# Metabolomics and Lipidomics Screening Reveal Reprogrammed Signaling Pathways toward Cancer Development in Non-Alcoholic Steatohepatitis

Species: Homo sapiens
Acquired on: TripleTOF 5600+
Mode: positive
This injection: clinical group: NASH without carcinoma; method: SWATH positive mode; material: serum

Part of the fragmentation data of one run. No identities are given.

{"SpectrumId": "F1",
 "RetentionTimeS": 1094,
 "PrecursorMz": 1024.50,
 "msms": [[482.3541,57],[501.2368,107],[520.3154,175],[521.3250,85],[522.3527,600],[523.3608,131],[544.3438,122],[545.3399,68],[548.3166,118],[560.3132,999],[561.3122,380],[562.3115,133],[1000.6896,71],[1001.6875,471],[1002.5739,154],[1002.6764,255],[1003.5747,65],[1003.6940,401],[1004.5737,83],[1004.7106,228],[1004.8500,76],[1005.6978,77],[1007.5097,59],[1010.5781,74],[1012.6307,80],[1017.6876,96],[1018.6957,125],[1019.5046,54]]}

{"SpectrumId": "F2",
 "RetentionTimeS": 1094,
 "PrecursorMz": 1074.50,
 "msms": [[501.2439,74],[518.3019,66],[520.3219,62],[544.3400,160],[545.3396,70],[548.3113,78],[560.3167,999],[561.3176,285],[562.3202,168],[931.9438,50],[1051.7432,50],[1053.5438,74],[1053.6938,162],[1054.5427,61],[1055.7031,94],[1057.7197,64],[1060.5779,60],[1060.7421,64],[1061.6865,67],[1063.8964,60],[1065.6873,645],[1065.8846,54],[1066.6954,343],[1066.8599,105],[1067.6951,159],[1069.6804,125],[1070.6591,51],[1071.6761,82]]}

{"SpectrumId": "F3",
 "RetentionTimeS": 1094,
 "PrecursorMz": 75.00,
 "msms": [[53.0018,84],[59.0492,999],[60.0434,80],[60.0809,56],[61.0334,106],[69.0434,102],[70.0646,39],[72.0806,43]]}

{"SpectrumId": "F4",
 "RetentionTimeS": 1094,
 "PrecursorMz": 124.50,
 "msms": [[57.0333,38],[58.0320,42],[58.0656,618],[59.0503,376],[59.0731,181],[65.0400,125],[67.0414,51],[70.0655,56],[72.0823,92],[73.0659,138],[77.0402,59],[79.0563,37],[80.0493,50],[83.0470,48],[91.0543,100],[93.0356,40],[93.0610,44],[103.0539,53],[106.0645,47],[114.0941,79],[115.0564,75],[116.0740,46],[118.0867,999],[119.0903,146],[120.0896,61],[121.0332,158],[121.0877,84],[122.0993,93]]}

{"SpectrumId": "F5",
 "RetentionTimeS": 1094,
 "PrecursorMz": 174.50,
 "msms": [[69.0693,122],[73.0659,172],[77.0368,187],[79.0512,145],[91.0520,152],[93.0594,189],[102.0893,135],[105.0708,220],[107.0497,203],[116.0600,139],[117.0591,145],[120.0803,128],[128.0632,122],[129.0697,162],[133.0639,145],[135.0442,326],[135.1086,136],[149.0229,409],[150.0259,154],[152.0594,170],[153.0621,134],[158.0942,185],[158.1548,999],[159.1593,190],[162.1098,207],[163.0374,187],[165.0691,323],[170.0987,169]]}

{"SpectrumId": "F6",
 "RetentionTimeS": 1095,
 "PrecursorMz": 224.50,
 "msms": [[57.0700,216],[91.0531,178],[129.0701,183],[140.9992,186],[145.0957,213],[149.0232,999],[151.1132,147],[159.0666,399],[163.0743,229],[165.0545,307],[173.0875,152],[177.0528,253],[177.1280,148],[179.1069,420],[188.1055,215],[195.1260,146],[200.2039,153],[203.1460,183],[204.1384,641],[205.1578,749],[209.1565,194],[215.0853,163],[215.1355,175],[217.1069,341],[219.1758,480],[220.1798,310],[221.1835,177],[222.1161,144]]}

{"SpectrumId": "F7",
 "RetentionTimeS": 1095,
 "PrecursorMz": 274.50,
 "msms": [[57.0708,55],[81.0711,36],[95.0854,31],[121.0303,43],[149.0250,999],[150.0285,143],[158.1948,38],[186.2242,53],[191.0868,117],[201.0462,44],[205.0882,53],[253.2198,45],[256.3026,98],[270.3130,55]]}

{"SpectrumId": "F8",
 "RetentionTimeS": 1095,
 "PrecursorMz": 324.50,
 "msms": [[91.0556,146],[93.0706,76],[105.0709,72],[106.0867,91],[117.0715,103],[119.0869,163],[131.0856,235],[133.0988,139],[145.1039,112],[147.0813,406],[157.1008,105],[159.1152,81],[175.1465,82],[183.1185,87],[201.1308,77],[233.1572,74],[255.2229,121],[267.2137,83],[277.2186,76],[285.2177,143],[300.3556,84],[301.2209,120],[303.2335,999],[304.2390,254],[304.3000,285],[305.3012,99],[309.1992,123],[316.2925,135]]}

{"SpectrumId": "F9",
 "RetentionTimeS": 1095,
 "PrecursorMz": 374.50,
 "msms": [[119.0512,127],[129.0589,123],[133.0919,134],[147.0809,209],[149.0252,529],[167.0348,125],[219.1052,193],[353.2058,127],[354.2444,195],[355.0744,200],[355.1292,105],[357.1856,123],[359.2018,999],[360.2075,202],[361.2012,123],[363.3102,350],[364.3125,216],[365.1581,115],[365.2960,217],[366.3082,305],[367.2291,249],[368.2946,107],[368.3253,165],[369.2138,156],[371.1140,367],[371.2294,103],[371.3221,148],[372.3294,167]]}

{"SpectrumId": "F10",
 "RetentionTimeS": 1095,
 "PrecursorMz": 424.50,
 "msms": [[97.0648,117],[121.0663,73],[133.0946,99],[151.0983,90],[177.1274,247],[266.2849,461],[267.2916,109],[269.1858,136],[284.2961,222],[285.2994,69],[297.2244,127],[319.2839,236],[320.2895,75],[336.3095,99],[355.2663,78],[357.2437,106],[367.2991,182],[377.2861,182],[395.2963,999],[396.2946,344],[397.3103,125],[400.3499,70],[401.2619,94],[410.3156,198],[412.3417,119],[413.3041,583],[414.3105,174],[420.2880,242]]}

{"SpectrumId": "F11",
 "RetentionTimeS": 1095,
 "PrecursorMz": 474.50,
 "msms": [[85.0759,99],[86.0955,210],[104.1060,999],[105.1098,70],[124.9991,323],[166.0606,151],[181.0271,272],[184.0731,959],[185.0742,76],[195.1214,77],[239.0810,83],[240.0998,159],[339.2877,176],[341.0177,129],[363.3120,665],[364.3140,153],[369.1267,63],[380.3372,176],[401.2671,393],[402.2708,148],[429.0838,112],[430.0915,77],[431.3156,74],[445.1250,161],[446.1152,64],[462.3000,82],[464.3300,73],[469.2714,65]]}

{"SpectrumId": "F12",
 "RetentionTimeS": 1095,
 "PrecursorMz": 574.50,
 "msms": [[104.1077,189],[227.2021,38],[501.2400,458],[502.2431,156],[503.2406,75],[522.3619,65],[555.4099,37],[560.3096,951],[561.3145,999],[562.3132,355],[563.3154,97],[572.4393,98]]}

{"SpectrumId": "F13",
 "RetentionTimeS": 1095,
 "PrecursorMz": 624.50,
 "msms": [[221.0824,135],[227.2015,299],[341.3065,183],[355.0705,465],[356.0687,128],[357.0681,82],[501.2409,152],[544.3383,254],[548.3055,91],[560.3110,999],[561.3102,308],[562.3143,90],[584.4056,120],[599.4405,122],[600.4294,106],[610.1812,670],[610.3298,87],[611.1824,482],[612.1822,326],[613.1857,130],[616.1825,110],[616.4650,557],[617.1660,117],[617.4641,206],[618.2707,112],[620.2687,96],[621.3665,490],[622.3750,179]]}

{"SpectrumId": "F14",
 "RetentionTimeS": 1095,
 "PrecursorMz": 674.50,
 "msms": [[133.0853,89],[184.0746,244],[227.2005,240],[341.0184,110],[355.0732,107],[429.0917,223],[430.0937,120],[518.3033,104],[519.1860,88],[520.3128,107],[522.3611,88],[544.3430,148],[560.3141,621],[561.3132,213],[562.3061,108],[616.1820,96],[644.4494,90],[652.4380,127],[660.4865,510],[661.2681,85],[661.4939,227],[665.3924,999],[666.3920,319],[667.4013,182],[668.3928,106],[669.2915,110],[671.4547,298],[672.4575,139]]}

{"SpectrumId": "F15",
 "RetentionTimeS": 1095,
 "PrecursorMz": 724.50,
 "msms": [[184.0737,747],[185.0774,51],[501.2385,46],[521.3151,31],[544.3398,39],[560.3145,277],[561.3123,90],[562.3110,48],[666.4852,37],[682.4552,81],[701.5690,63],[703.5770,999],[704.3599,33],[704.5778,612],[705.5790,152],[708.1833,31],[709.4155,368],[710.1688,51],[710.4249,158],[711.4102,57],[711.5477,60],[712.4175,36],[715.4887,47],[716.4886,49],[721.5687,50]]}

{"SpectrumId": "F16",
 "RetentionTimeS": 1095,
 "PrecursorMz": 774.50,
 "msms": [[184.0751,999],[501.2495,130],[520.3180,112],[544.3429,81],[560.3144,599],[561.3120,209],[634.2393,100],[753.4376,444],[754.4387,174],[755.4458,126],[756.4314,87],[756.5521,348],[757.5612,140],[758.2140,197],[758.5787,203],[759.2106,280],[759.5782,197],[760.2079,141],[760.5849,867],[761.2240,96],[761.4351,119],[761.5905,402],[762.5910,110],[766.1285,79],[768.4916,99],[768.5839,153],[769.4614,79],[772.5582,93]]}

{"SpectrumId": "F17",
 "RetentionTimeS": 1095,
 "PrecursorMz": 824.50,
 "msms": [[184.0752,436],[501.2338,89],[503.2138,102],[504.3475,91],[518.3024,144],[519.1846,115],[519.3134,84],[520.3188,168],[544.3436,516],[545.3465,121],[548.3187,132],[560.3124,668],[561.3190,245],[562.3124,122],[804.5606,115],[805.6041,85],[806.5718,999],[807.5767,668],[808.5793,309],[810.5952,405],[811.6213,166],[812.6078,182],[817.4727,703],[818.4752,278],[819.4835,208],[820.5426,281],[821.5255,136],[822.5587,139]]}

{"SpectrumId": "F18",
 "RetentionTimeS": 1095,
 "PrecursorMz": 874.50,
 "msms": [[501.2417,59],[518.2990,30],[519.1855,34],[520.3140,69],[522.3565,62],[532.3277,44],[544.3384,341],[545.3386,88],[548.3171,96],[549.3128,40],[560.3130,999],[561.3160,287],[562.3148,162],[563.3181,45],[854.4901,32],[855.4983,52],[858.5324,45],[861.4960,281],[862.5021,129],[863.4891,44],[865.4014,33],[865.5779,55]]}

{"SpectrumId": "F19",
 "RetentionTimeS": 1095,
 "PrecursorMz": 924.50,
 "msms": [[475.1577,65],[501.2357,86],[502.3217,69],[504.3460,61],[518.2980,101],[519.1774,107],[520.3176,209],[522.3540,94],[544.3325,139],[548.3091,90],[560.3094,999],[561.3157,216],[562.3180,132],[903.5974,60],[905.5236,513],[906.2312,126],[906.5308,231],[907.5190,63],[908.4700,93],[911.6426,59],[912.5444,96],[914.4831,71],[916.0021,89],[917.5084,119],[918.5139,120],[919.9597,109],[921.5201,71],[922.9994,94]]}

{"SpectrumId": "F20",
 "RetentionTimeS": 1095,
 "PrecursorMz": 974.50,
 "msms": [[501.2274,66],[518.3027,59],[519.3126,51],[520.3083,209],[522.3547,307],[523.3610,70],[544.3371,271],[545.3418,111],[548.3107,155],[556.2236,54],[560.3105,999],[561.3082,306],[562.3137,130],[950.5518,83],[951.5322,49],[952.4069,47],[954.5266,53],[957.0070,77],[958.1738,81],[958.5660,72],[958.9920,61],[959.6379,61],[960.6926,69],[961.7529,69],[962.6521,53],[966.3969,50],[966.5197,50],[972.6461,73]]}

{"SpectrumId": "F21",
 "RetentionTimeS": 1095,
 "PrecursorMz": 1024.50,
 "msms": [[501.2397,80],[504.3514,78],[518.2968,54],[520.3253,90],[522.3582,509],[523.3683,126],[524.3801,63],[544.3380,156],[548.3171,81],[560.3146,999],[561.3167,236],[562.3152,116],[1000.6848,64],[1001.6876,312],[1002.5904,219],[1002.7068,249],[1003.5755,226],[1003.7119,275],[1004.7352,193],[1005.6707,82],[1006.5845,60],[1006.7189,57],[1008.6331,60],[1011.5909,91],[1012.5966,60],[1014.6992,60],[1017.6849,145],[1020.9538,60]]}

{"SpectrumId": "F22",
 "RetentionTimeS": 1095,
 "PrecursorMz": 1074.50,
 "msms": [[518.2947,62],[520.3138,76],[544.3322,185],[548.2990,72],[560.3134,999],[561.3129,278],[562.3151,140],[1051.6494,122],[1053.6716,103],[1053.9883,61],[1054.7101,88],[1058.7230,54],[1060.6033,61],[1062.6600,77],[1063.9285,100],[1064.6128,69],[1065.6218,176],[1065.6913,488],[1065.8408,107],[1066.6825,275],[1067.7020,120],[1068.5686,69],[1068.6841,93],[1068.8590,70],[1069.4591,69],[1069.6667,108],[1070.6467,62],[1071.7101,112]]}

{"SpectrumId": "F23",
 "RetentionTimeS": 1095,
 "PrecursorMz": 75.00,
 "msms": [[53.0027,134],[56.0507,34],[59.0502,999],[60.0508,64],[60.0832,42],[61.0348,151],[65.0411,36],[69.0455,195],[73.0730,76]]}

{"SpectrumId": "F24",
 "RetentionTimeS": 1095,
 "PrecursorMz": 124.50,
 "msms": [[58.0650,545],[59.0485,364],[59.0719,254],[60.0476,87],[61.0273,114],[65.0383,145],[70.0670,78],[71.0497,50],[72.0800,82],[73.0661,141],[77.0401,98],[81.0708,84],[89.0633,38],[91.0535,86],[93.0387,48],[93.0603,48],[95.0526,42],[108.0769,110],[109.0125,107],[114.0872,122],[115.0543,47],[117.0628,81],[118.0861,999],[119.0875,76],[120.0807,41],[121.0311,109],[121.0880,75],[122.0960,48]]}

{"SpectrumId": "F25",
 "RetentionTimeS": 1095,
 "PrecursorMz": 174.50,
 "msms": [[73.0661,142],[89.0600,129],[91.0533,124],[93.0670,118],[107.0496,126],[121.0292,134],[131.0742,148],[133.0625,136],[133.0991,170],[134.0739,111],[135.0432,396],[135.1144,137],[141.0700,193],[149.0222,538],[150.0261,190],[152.0608,137],[158.0953,151],[158.1525,999],[159.1576,122],[162.1150,131],[163.0399,227],[163.1203,165],[165.0683,342],[168.0806,149],[169.0843,134],[170.0960,183],[171.0895,116],[172.1105,116]]}

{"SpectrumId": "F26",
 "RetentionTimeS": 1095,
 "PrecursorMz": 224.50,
 "msms": [[57.0696,233],[69.0695,134],[77.0376,197],[91.0536,175],[93.0695,213],[95.0844,113],[119.0860,117],[121.0994,127],[141.0023,121],[145.1002,119],[149.0244,758],[155.0689,147],[158.0263,121],[159.0644,200],[165.0589,204],[173.0827,280],[177.0566,161],[179.1084,366],[193.1234,243],[203.1394,141],[204.1405,212],[205.1585,999],[206.1926,129],[207.1689,159],[215.0922,142],[219.1815,119],[220.1833,256],[222.1121,176]]}

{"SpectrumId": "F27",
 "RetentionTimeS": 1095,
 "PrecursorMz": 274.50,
 "msms": [[57.0700,39],[121.0299,36],[149.0243,999],[150.0271,95],[158.1911,48],[186.2231,60],[191.0876,116],[201.0506,50],[205.0863,56],[253.2161,46],[256.3009,79],[270.3152,43]]}

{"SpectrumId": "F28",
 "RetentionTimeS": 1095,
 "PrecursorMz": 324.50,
 "msms": [[69.0704,84],[81.0707,87],[91.0553,234],[93.0710,122],[105.0708,144],[106.0808,90],[112.8964,80],[117.0691,90],[119.0857,181],[131.0863,180],[133.1009,139],[145.1035,126],[147.0824,411],[157.1023,93],[159.1185,97],[183.1181,110],[201.1650,89],[219.1397,84],[263.2413,80],[267.2123,94],[285.2262,170],[303.2349,999],[304.2368,274],[304.3025,335],[305.3078,81],[309.2065,130],[313.2232,92],[316.2914,112]]}

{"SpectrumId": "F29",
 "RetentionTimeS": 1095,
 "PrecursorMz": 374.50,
 "msms": [[112.8949,100],[129.0542,121],[147.0773,153],[149.0214,403],[161.0941,131],[163.0745,133],[219.1006,300],[303.2345,107],[335.2808,149],[336.3220,117],[341.0873,118],[353.2559,111],[354.2402,219],[354.3383,107],[355.0693,229],[355.2414,116],[359.1945,999],[360.1964,220],[361.2026,160],[363.2083,126],[363.3138,255],[364.3132,103],[365.1613,114],[366.2974,114],[367.2177,128],[371.1025,276],[371.2267,171],[371.3119,195]]}

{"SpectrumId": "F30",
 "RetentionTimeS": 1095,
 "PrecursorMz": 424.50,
 "msms": [[97.0630,100],[112.8941,94],[133.0927,90],[151.0945,78],[171.1279,92],[177.1263,268],[266.2829,393],[267.2895,155],[269.1923,120],[284.2924,233],[297.2224,130],[319.2834,286],[336.3072,87],[357.2371,115],[367.2962,305],[368.3094,105],[377.2843,192],[378.2896,76],[395.2951,999],[396.3000,249],[397.3013,136],[403.2743,88],[404.2538,83],[409.2660,79],[410.3102,138],[413.3039,697],[414.3089,169],[420.2915,245]]}

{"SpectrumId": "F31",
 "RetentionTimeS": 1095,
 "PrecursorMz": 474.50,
 "msms": [[85.0760,94],[86.0960,153],[104.1064,999],[124.9997,337],[133.0861,98],[147.0650,78],[166.0625,127],[181.0257,267],[184.0740,964],[185.0766,79],[195.1239,108],[240.1001,185],[339.2885,216],[341.0178,198],[363.3126,686],[364.3146,179],[369.1218,77],[380.3406,166],[385.2951,74],[401.2700,546],[402.2696,108],[429.0922,126],[430.0959,85],[445.1176,174],[459.1867,81],[460.2926,74],[462.3011,99],[467.3594,103]]}

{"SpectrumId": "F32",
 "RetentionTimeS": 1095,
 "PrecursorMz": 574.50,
 "msms": [[104.1061,166],[184.0736,32],[227.2009,39],[501.2378,405],[502.2427,118],[503.2424,76],[522.3551,39],[560.3094,999],[561.3149,549],[562.3139,321],[563.3156,87],[564.4350,38],[572.4322,127]]}

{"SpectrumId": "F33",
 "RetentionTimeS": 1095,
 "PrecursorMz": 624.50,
 "msms": [[221.0867,153],[227.1995,374],[341.3052,171],[355.0726,473],[356.0701,290],[357.0664,158],[485.2635,123],[501.2448,170],[544.3315,442],[560.3110,999],[561.3178,335],[562.3082,124],[583.4016,113],[599.4359,125],[600.4373,205],[601.4310,136],[608.3837,107],[610.1866,706],[610.3239,237],[611.1852,539],[612.1698,379],[613.1875,152],[616.1929,162],[616.4591,738],[617.4643,282],[618.2690,194],[621.3591,649],[622.3626,125]]}

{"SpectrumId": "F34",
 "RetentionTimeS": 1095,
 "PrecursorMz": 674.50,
 "msms": [[184.0729,263],[227.1982,211],[341.0143,145],[355.0692,125],[371.1031,187],[429.0812,313],[430.0881,110],[520.3159,187],[522.3492,113],[544.3278,128],[545.3418,100],[548.3098,96],[560.3099,524],[561.3093,231],[616.1686,148],[617.1810,93],[652.4348,235],[653.4431,87],[656.2646,118],[657.2939,100],[658.4500,109],[660.4830,450],[661.4960,227],[665.3803,999],[666.3844,357],[667.3959,114],[671.4565,261],[672.4642,127]]}

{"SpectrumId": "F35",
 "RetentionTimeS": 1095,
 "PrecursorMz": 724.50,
 "msms": [[184.0724,837],[185.0746,74],[227.2054,58],[501.2369,49],[560.3054,395],[561.3143,81],[562.3096,44],[666.4877,70],[668.4661,49],[682.4498,108],[683.4514,56],[701.3721,50],[701.5521,72],[702.3709,39],[703.5728,999],[704.5717,640],[705.1271,44],[705.5784,135],[706.3129,47],[709.4109,368],[710.1730,59],[710.4230,153],[711.4131,116],[715.4933,91],[716.2870,35],[717.5499,39],[718.5820,36],[720.3823,35]]}

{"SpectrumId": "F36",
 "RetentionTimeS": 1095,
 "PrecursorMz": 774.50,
 "msms": [[184.0738,981],[544.3401,81],[560.3089,460],[561.3136,156],[562.3062,92],[751.6215,70],[752.5372,87],[753.4376,464],[754.4410,216],[754.5281,68],[755.4394,87],[756.5554,505],[757.5731,178],[758.2213,153],[758.5662,285],[759.2200,148],[759.5515,137],[760.2268,97],[760.5896,999],[761.2155,81],[761.5928,438],[762.5854,140],[764.5827,69],[766.5408,82],[768.5812,198],[769.5696,94],[770.5890,116],[772.5643,97]]}

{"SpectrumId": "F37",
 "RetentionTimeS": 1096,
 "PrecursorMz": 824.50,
 "msms": [[184.0740,353],[501.2437,76],[504.3318,96],[518.2952,106],[519.1763,99],[520.3195,126],[544.3361,294],[545.3525,142],[548.3124,142],[549.3264,89],[560.3079,631],[561.3204,206],[800.5280,102],[801.4579,126],[806.5657,999],[807.5645,605],[808.5847,254],[809.5695,79],[810.5963,389],[811.5919,145],[812.6113,142],[813.6322,115],[817.4702,968],[818.4775,479],[819.4879,234],[820.5071,219],[821.4809,79],[822.5419,253]]}

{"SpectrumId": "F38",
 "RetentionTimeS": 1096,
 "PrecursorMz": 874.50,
 "msms": [[501.2426,174],[518.3033,52],[519.1840,64],[520.3207,95],[521.3263,63],[522.3345,61],[523.3524,54],[532.3472,48],[544.3425,507],[545.3375,72],[547.2234,56],[548.3050,133],[549.3148,63],[560.3128,999],[561.3192,374],[562.3192,122],[599.5268,61],[855.4564,75],[856.4609,52],[857.5298,58],[857.5688,52],[861.4973,764],[862.4945,462],[863.5132,134],[864.5243,94],[864.6183,47],[871.9212,47],[872.5797,96]]}

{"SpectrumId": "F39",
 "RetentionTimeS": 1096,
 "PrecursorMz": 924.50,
 "msms": [[501.2363,180],[504.3450,89],[518.3059,75],[519.1847,127],[520.3003,97],[521.3156,101],[522.3402,97],[544.3403,192],[545.3382,88],[548.3070,131],[560.3056,999],[561.3173,212],[562.3121,136],[708.3644,109],[905.5189,434],[906.4904,193],[907.2816,88],[907.5387,138],[907.8474,88],[908.2087,79],[908.4962,84],[914.0142,84],[915.9898,100],[918.0052,99],[918.4912,174],[919.0066,74],[921.9911,145],[922.8868,99]]}

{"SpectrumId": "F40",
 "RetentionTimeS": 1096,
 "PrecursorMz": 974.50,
 "msms": [[501.2373,104],[504.3240,63],[518.3090,76],[519.1758,134],[519.3173,61],[520.3033,106],[521.3232,82],[522.3550,359],[523.3593,70],[544.3375,324],[545.3314,92],[548.3079,112],[560.3148,999],[561.3214,281],[562.3093,105],[950.5779,94],[951.5809,83],[952.4123,68],[952.6826,68],[953.5919,68],[954.4005,102],[956.1626,76],[958.5935,75],[960.6572,84],[961.4971,129],[962.6703,76],[972.1192,99],[972.6346,130]]}

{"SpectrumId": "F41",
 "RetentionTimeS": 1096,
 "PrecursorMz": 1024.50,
 "msms": [[501.2364,133],[504.3546,61],[520.3115,79],[521.3359,115],[522.3526,458],[523.3578,103],[544.3531,108],[548.3057,86],[560.3104,999],[561.3174,305],[562.3217,162],[1000.6587,71],[1001.6967,260],[1002.5834,200],[1002.6796,155],[1003.5524,113],[1003.7039,278],[1004.6987,207],[1005.7042,75],[1007.7228,67],[1008.5938,113],[1008.8842,82],[1010.3511,75],[1010.7107,75],[1012.5515,94],[1017.6627,193],[1019.6918,61],[1022.6598,68]]}

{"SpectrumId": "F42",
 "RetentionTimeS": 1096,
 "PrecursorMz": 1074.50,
 "msms": [[501.2250,89],[519.1821,77],[520.3157,84],[544.3322,136],[548.3132,80],[549.3401,66],[560.3098,999],[561.3106,314],[562.3160,163],[904.0304,59],[1052.3594,73],[1053.6852,55],[1057.6077,55],[1057.8361,97],[1058.8608,64],[1060.7274,91],[1060.9758,64],[1062.5095,87],[1065.6805,323],[1066.6659,79],[1066.7201,79],[1066.8083,73],[1067.6923,74],[1068.7104,55],[1069.3271,83],[1069.6853,319],[1070.6311,110],[1070.7362,60]]}

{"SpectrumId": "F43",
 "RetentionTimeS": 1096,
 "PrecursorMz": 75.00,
 "msms": [[51.0164,59],[53.0017,151],[53.0372,30],[54.0063,30],[55.0533,107],[57.0334,47],[59.0491,999],[60.0477,81],[61.0314,122],[65.0373,33],[67.0369,67],[69.0433,95],[71.0662,35],[72.0446,52],[73.0634,35]]}

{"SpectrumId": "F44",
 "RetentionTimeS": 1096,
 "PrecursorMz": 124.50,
 "msms": [[57.0684,75],[58.0646,639],[59.0482,398],[59.0717,221],[61.0283,48],[65.0373,183],[66.0422,68],[72.0806,61],[73.0648,88],[74.0651,64],[77.0384,60],[78.0427,64],[79.0538,119],[81.0683,56],[86.0571,44],[91.0551,59],[93.0344,40],[100.0801,48],[103.0545,76],[107.9962,42],[108.0758,56],[109.0120,75],[114.0940,158],[118.0856,999],[119.0866,95],[120.0835,97],[121.0274,203],[122.0944,129]]}

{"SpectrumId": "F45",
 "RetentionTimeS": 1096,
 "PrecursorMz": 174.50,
 "msms": [[55.0543,84],[57.0677,98],[65.0376,101],[73.0640,106],[77.0380,82],[102.0889,88],[105.0682,104],[107.0475,175],[112.8928,89],[129.0682,90],[130.0684,138],[133.0637,84],[133.0992,101],[135.0443,296],[135.0991,157],[143.0834,88],[149.0240,391],[158.0946,141],[158.1525,999],[159.1549,135],[162.1089,93],[163.0388,223],[163.1186,100],[164.0444,104],[165.0687,87],[170.0963,169],[171.1047,140],[171.1460,99]]}

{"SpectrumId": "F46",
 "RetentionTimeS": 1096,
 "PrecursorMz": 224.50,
 "msms": [[57.0706,255],[73.0654,172],[77.0410,140],[91.0550,167],[119.0848,140],[141.0048,138],[145.1016,181],[149.0244,999],[155.0824,215],[158.0250,142],[159.0671,277],[165.0571,213],[175.1473,149],[177.0565,150],[179.1074,302],[188.1126,138],[189.1163,133],[203.1447,187],[204.1416,341],[205.1615,629],[207.1651,171],[209.1549,154],[214.0880,137],[217.1092,148],[217.1658,161],[219.1767,232],[220.1800,288],[222.1112,196]]}

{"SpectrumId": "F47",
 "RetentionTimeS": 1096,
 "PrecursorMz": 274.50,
 "msms": [[57.0704,51],[121.0288,45],[149.0243,999],[150.0280,125],[158.1931,50],[186.2220,48],[191.0881,100],[201.0490,54],[205.0863,56],[253.2209,33],[256.3029,78],[270.3141,53]]}

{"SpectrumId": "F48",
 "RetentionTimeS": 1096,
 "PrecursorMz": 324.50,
 "msms": [[91.0543,147],[105.0711,90],[106.0851,77],[117.0719,132],[119.0859,155],[129.0692,91],[131.0875,177],[133.1016,82],[141.0702,73],[145.1042,150],[147.0819,308],[157.1011,100],[159.1161,75],[173.1345,86],[183.1185,104],[185.1354,81],[201.1303,76],[201.1645,74],[233.1568,70],[267.2151,89],[285.2301,138],[303.2348,999],[304.2401,233],[304.3015,230],[305.3035,77],[309.2115,147],[310.2101,87],[316.2850,95]]}

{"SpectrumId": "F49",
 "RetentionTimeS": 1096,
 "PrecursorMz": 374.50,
 "msms": [[112.8945,183],[119.0478,196],[129.0546,242],[147.0793,299],[149.0218,822],[163.0752,355],[167.0346,184],[201.9242,190],[219.1032,328],[221.1015,192],[341.0948,254],[345.2439,293],[354.2381,204],[355.1126,251],[357.1943,165],[357.2671,245],[359.1994,999],[360.1997,357],[361.1958,166],[363.3082,255],[365.2802,215],[366.3040,255],[367.2177,256],[368.2359,168],[369.1772,320],[371.1061,628],[371.2003,185],[371.3082,241]]}

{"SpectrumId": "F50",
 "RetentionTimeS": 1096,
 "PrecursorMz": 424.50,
 "msms": [[97.0650,115],[112.8947,138],[133.0937,111],[151.0965,137],[177.1261,223],[266.2831,574],[267.2825,121],[269.1872,230],[284.2947,214],[297.2239,100],[319.2839,396],[357.2330,149],[367.2960,233],[371.1070,155],[377.2854,243],[395.2942,999],[396.3006,321],[400.3389,130],[401.2581,110],[403.2816,175],[404.2551,130],[407.3356,120],[410.3000,301],[411.3080,107],[413.2998,747],[414.3038,157],[415.2656,104],[420.2811,281]]}

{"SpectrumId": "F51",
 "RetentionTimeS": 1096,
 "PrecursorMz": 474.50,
 "msms": [[85.0773,95],[86.0971,150],[104.1076,949],[105.1118,121],[125.0007,360],[133.0865,80],[147.0654,74],[166.0627,202],[181.0270,325],[184.0740,999],[195.1256,86],[240.0978,124],[339.2870,201],[341.0174,227],[363.3124,825],[364.3169,193],[380.3409,229],[385.3009,90],[401.2696,583],[402.2729,109],[403.2627,77],[429.0850,159],[445.1222,259],[446.1282,111],[461.2892,98],[462.3051,115],[467.3598,259],[468.3698,76]]}
